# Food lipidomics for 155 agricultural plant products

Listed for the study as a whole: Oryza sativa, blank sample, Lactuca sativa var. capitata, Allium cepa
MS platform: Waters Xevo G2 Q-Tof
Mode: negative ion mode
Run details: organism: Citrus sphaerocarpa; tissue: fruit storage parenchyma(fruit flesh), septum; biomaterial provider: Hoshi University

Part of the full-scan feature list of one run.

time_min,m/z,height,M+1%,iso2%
4.07,972.579,4.3e2,-,-
4.07,129.018,3.9e2,-,-
4.07,850.554,2.8e2,-,-
4.07,838.428,2.1e2,-,-
4.07,915.605,2.0e2,-,-
4.08,550.483,5.0e2,-,-
4.08,849.540,4.8e2,-,-
4.08,701.492,4.5e2,-,-
4.10,598.503,5.0e2,-,-
4.10,133.012,4.0e2,-,-
4.10,142.882,2.9e2,-,-
4.10,691.449,2.0e2,-,-
4.10,1509.035,1.2e2,-,-
4.10,835.561,5.8e2,-,-
4.10,685.474,4.7e2,-,-
4.10,645.456,2.8e2,-,-
4.10,129.028,2.7e2,-,-
4.10,1048.638,1.5e2,-,-
4.10,817.557,1.5e2,-,-
4.11,100.934,5.9e2,-,-
4.11,716.546,4.2e2,-,-
4.11,821.551,3.3e2,-,-
4.11,793.552,3.2e2,-,-
4.11,115.001,2.5e2,-,-
4.12,786.596,4.6e2,-,-
4.12,673.480,4.4e2,-,-
4.12,819.568,3.3e2,-,-
4.12,840.567,3.2e2,-,-
4.12,843.554,3.0e2,-,-
4.12,699.506,2.5e2,-,-
4.12,973.589,2.2e2,-,-
4.12,1429.025,2.1e2,-,-
4.12,865.561,2.0e2,-,-
4.12,987.630,4.1e2,-,-
4.12,694.449,3.6e2,-,-
4.12,691.436,2.6e2,-,-
4.12,134.036,2.2e2,-,-
4.12,859.554,1.6e2,-,-
4.12,136.054,1.6e2,-,-
4.13,787.564,4.2e2,-,-
4.13,123.054,3.4e2,-,-
4.13,753.513,2.0e2,-,-
4.13,112.013,2.0e2,-,-
4.13,845.556,1.6e2,-,-
4.13,1470.004,1.4e2,-,-
4.14,948.590,3.1e2,-,-
4.14,728.515,2.4e2,-,-
4.14,1233.721,2.3e2,-,-
4.15,133.015,5.2e2,-,-
4.15,798.546,2.8e2,-,-
4.15,871.559,2.6e2,-,-
4.15,725.509,2.4e2,-,-
4.15,744.529,1.9e2,-,-
4.17,727.524,4.9e2,-,-
4.17,1560.131,3.6e2,-,-
4.17,794.537,3.1e2,-,-
4.17,1387.008,2.2e2,-,-
4.17,1562.126,1.4e2,-,-
4.17,822.519,1.3e2,-,-
4.18,1410.977,2.3e2,-,-
4.18,1496.068,1.7e2,-,-
4.20,279.233,2.7e2,-,-
4.21,802.779,3.4e2,-,-
4.25,702.499,4.8e2,-,-
4.25,109.039,4.3e2,-,-
4.25,864.577,2.5e2,-,-
4.25,1411.003,2.1e2,-,-
4.28,1524.082,5.8e2,-,-
4.28,1456.034,5.6e2,-,-
4.28,1482.055,5.1e2,-,-
4.28,791.549,3.8e2,-,-
4.28,299.199,2.8e2,-,-
4.28,1413.997,2.4e2,-,-
4.31,651.383,1.8e2,-,-
4.31,320.725,1.1e2,-,-
4.33,109.042,5.7e2,-,-
4.33,173.009,5.6e2,-,-
4.33,129.018,3.6e2,-,-
4.33,734.454,2.4e2,-,-
4.33,942.555,2.3e2,-,-
4.35,845.577,4.9e2,-,-
4.35,183.947,3.4e2,-,-
4.35,770.548,2.3e2,-,-
4.36,896.589,4.9e2,-,-
4.36,115.004,3.8e2,-,-
4.36,846.559,2.8e2,-,-
4.36,880.536,2.2e2,-,-
4.36,182.838,1.6e2,-,-
4.37,790.553,4.1e2,-,-
4.37,789.541,2.9e2,-,-
4.37,755.537,2.3e2,-,-
4.37,713.522,1.5e2,-,-
4.37,674.488,1.4e2,-,-
4.38,299.202,3.4e2,-,-
4.38,776.544,2.5e2,-,-
4.38,867.606,2.0e2,-,-
4.39,715.520,5.1e2,-,-
4.39,767.545,3.3e2,-,-
4.39,112.014,3.1e2,-,-
4.39,833.578,2.8e2,-,-
4.39,124.050,3.3e2,-,-
4.39,792.546,2.4e2,-,-
4.39,1245.709,1.5e2,-,-
4.39,169.879,1.3e2,-,-
4.40,694.448,3.9e2,-,-
4.40,786.609,2.0e2,-,-
4.40,1260.709,1.6e2,-,-
4.40,1588.171,1.5e2,-,-
4.41,158.975,4.6e2,-,-
4.41,1247.722,2.6e2,-,-
4.41,871.566,2.2e2,-,-
4.42,700.500,2.7e2,-,-
4.42,413.402,1.4e2,-,-
4.42,840.570,1.2e2,-,-
4.42,1414.011,1.1e2,-,-
4.42,193.024,3.4e2,-,-
4.42,353.344,4.7e2,-,-
4.42,734.466,4.3e2,-,-
4.42,694.460,3.6e2,-,-
4.42,827.572,2.6e2,-,-
4.42,1455.038,2.1e2,-,-
4.42,148.051,2.1e2,-,-
4.43,856.597,2.7e2,-,-
4.43,142.887,2.7e2,-,-
4.43,137.009,2.2e2,-,-
4.43,1303.762,1.8e2,-,-
4.43,807.573,4.7e2,-,-
4.43,699.483,3.3e2,-,-
4.43,767.548,3.2e2,-,-
4.43,843.607,2.5e2,-,-
4.43,771.394,2.1e2,-,-
4.43,123.056,1.8e2,-,-
4.43,1248.759,1.7e2,-,-
4.43,719.528,1.2e2,-,-
4.44,1260.731,5.3e2,-,-
4.44,1476.086,3.8e2,86,-
4.44,101.937,1.9e2,-,-
4.44,779.544,1.7e2,-,-
4.45,819.561,4.3e2,-,-
4.45,816.453,2.2e2,-,-
4.45,975.606,2.1e2,-,-
4.45,320.717,1.9e2,-,-
4.45,950.605,1.8e2,-,-
4.47,768.566,3.2e2,-,-
4.47,1457.056,1.8e2,-,-
4.47,136.054,1.4e2,-,-
4.48,693.448,5.6e2,-,-
4.48,794.547,5.5e2,-,-
4.48,1414.993,2.0e2,37,-
4.48,855.585,1.5e2,-,-
4.50,821.562,5.6e2,-,-
4.50,173.013,3.1e2,-,-
4.51,847.571,2.6e2,-,-
4.51,1503.074,2.0e2,-,-
4.51,833.579,3.3e2,-,-
4.51,134.040,2.2e2,-,-
4.51,1528.114,2.0e2,-,-
4.51,796.541,1.9e2,-,-
4.51,892.592,1.6e2,-,-
4.52,765.467,3.1e2,-,-
4.52,918.552,1.7e2,-,-
4.53,873.597,3.6e2,-,-
4.53,144.887,2.4e2,-,-
4.53,158.978,2.4e2,-,-
4.53,1261.777,2.4e2,-,-
4.53,142.883,2.2e2,-,-
4.53,630.877,1.2e2,-,-
4.54,1529.102,5.3e2,-,-
4.54,745.552,4.9e2,-,-
4.54,950.586,3.5e2,-,-
4.54,112.012,2.0e2,-,-
4.54,898.586,2.0e2,-,-
4.55,976.601,2.6e2,-,-
4.55,868.594,1.1e2,-,-
4.56,826.568,4.8e2,-,-
4.56,1455.043,1.4e2,-,-
4.57,770.569,5.8e2,-,-
4.57,1261.747,5.8e2,-,-
4.57,815.555,4.3e2,-,-
4.57,121.043,2.0e2,-,-
4.57,151.054,1.7e2,-,-
4.58,846.636,5.1e2,-,-
4.58,716.532,4.1e2,-,-
4.58,129.019,3.0e2,-,-
4.58,800.626,2.9e2,-,-
4.58,630.377,1.8e2,-,-
4.58,106.041,1.6e2,-,-
4.59,846.600,3.8e2,-,-
4.59,629.365,2.0e2,-,-
4.59,843.460,1.8e2,-,-
4.60,192.025,5.8e2,-,-
4.60,691.428,1.3e2,-,-
4.60,1502.098,1.2e2,-,-
4.60,976.592,5.0e2,-,-
4.60,843.591,4.7e2,-,-
4.60,999.598,1.2e2,-,-
4.61,670.466,5.4e2,-,-
4.61,693.459,3.7e2,-,-
4.61,322.713,3.6e2,-,-
4.61,822.563,2.3e2,-,-
